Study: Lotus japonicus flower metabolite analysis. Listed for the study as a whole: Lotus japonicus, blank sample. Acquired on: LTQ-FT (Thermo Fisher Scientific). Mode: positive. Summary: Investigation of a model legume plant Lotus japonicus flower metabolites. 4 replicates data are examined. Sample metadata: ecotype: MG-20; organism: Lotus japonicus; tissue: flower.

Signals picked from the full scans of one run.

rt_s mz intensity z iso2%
2150 322.296 1.0e4 - -
2151 899.286 1.8e4 - -
2152 1060.306 8.7e3 - -
2153 616.356 2.1e4 - -
2154 703.151 2.3e4 - -
2154 834.437 1.4e4 - -
2154 431.190 1.9e4 - -
2154 540.246 1.4e4 - -
2155 250.210 2.0e4 - -
2155 1059.303 1.6e4 - -
2155 611.163 1.0e4 - -
2156 492.245 4.0e4 1 -
2156 306.264 5.1e3 - -
2158 742.281 5.7e3 - -
2158 758.290 9.6e3 - -
2158 524.235 7.8e3 - -
2159 734.305 6.6e3 - -
2161 514.287 1.5e4 - -
2162 436.343 1.1e4 - -
2162 534.350 8.0e3 - -
2163 253.220 9.4e3 - -
2163 672.251 6.4e3 - -
2163 241.184 6.2e3 - -
2164 519.243 1.5e4 - -
2165 250.210 1.9e4 - -
2165 294.259 2.2e4 - -
2165 822.285 2.2e4 - -
2166 544.298 2.1e4 - -
2166 548.228 4.6e3 - -
2166 640.226 1.4e4 - -
2167 595.168 3.0e4 - -
2168 823.288 1.1e4 - -
2168 595.041 8.0e3 - -
2169 579.068 1.8e4 - -
2169 518.101 2.9e4 - -
2170 308.061 2.7e4 - -
2171 761.145 4.4e4 - -
2171 514.590 1.5e4 - -
2173 1256.264 3.9e4 - -
2173 224.186 2.8e4 - -
2173 495.084 1.2e4 - -
2174 1255.262 2.8e4 - -
2175 1483.346 3.4e4 - -
2175 1008.701 3.7e4 - -
2175 1034.286 2.8e4 - -
2175 1009.203 2.1e4 - -
2175 260.113 1.1e4 - -
2176 333.061 5.8e4 - -
2176 498.123 2.2e4 - -
2176 796.297 1.8e4 - -
2177 256.175 5.2e4 - -
2177 207.159 4.1e4 - -
2177 761.646 3.2e4 - -
2177 1484.348 2.1e4 - -
2178 1255.761 2.7e4 - -
2178 1008.201 3.3e4 - -
2178 762.148 1.5e4 - -
2179 1035.290 1.5e4 - -
2180 253.220 1.0e4 - -
2182 224.186 3.0e4 - -
2183 452.287 5.9e4 - -
2183 1338.405 1.4e4 - -
2185 277.140 1.5e4 - -
2186 372.260 1.1e4 - -
2187 579.068 1.5e4 - -
2187 1073.181 1.4e4 - -
2189 514.590 1.4e4 - -
2189 1008.259 1.3e4 - -
2190 271.188 4.9e4 - -
2190 1008.703 2.8e4 - -
2190 514.089 3.3e4 - -
2191 267.235 4.4e4 - -
2192 207.158 5.4e4 - -
2192 1008.199 4.6e4 - -
2192 1255.262 2.3e4 2 -
2192 1006.254 5.2e4 1 -
2193 1483.346 4.0e4 1 43
2193 445.228 3.5e4 - -
2193 1034.287 2.8e4 1 -
2193 372.260 1.4e4 - -
2193 495.074 8.4e3 - -
2194 1009.207 3.0e4 - -
2195 858.280 4.1e4 - -
2195 472.256 1.8e4 - -
2196 344.135 5.0e4 - -
2197 449.179 5.0e4 - -
2197 1342.399 1.3e4 - -
2199 854.245 1.7e4 - -
2200 831.259 1.5e4 - -
2200 853.242 4.6e4 - -
2200 224.186 2.7e4 - -
2200 260.113 8.8e3 - -
2201 360.135 1.5e4 - -
2202 382.208 4.9e4 - -
2202 869.209 1.0e4 - -
2202 1205.355 7.5e3 - -
2202 240.180 5.3e4 - -
2202 277.140 2.4e4 - -
2202 253.222 1.6e4 - -
2203 319.139 4.2e4 - -
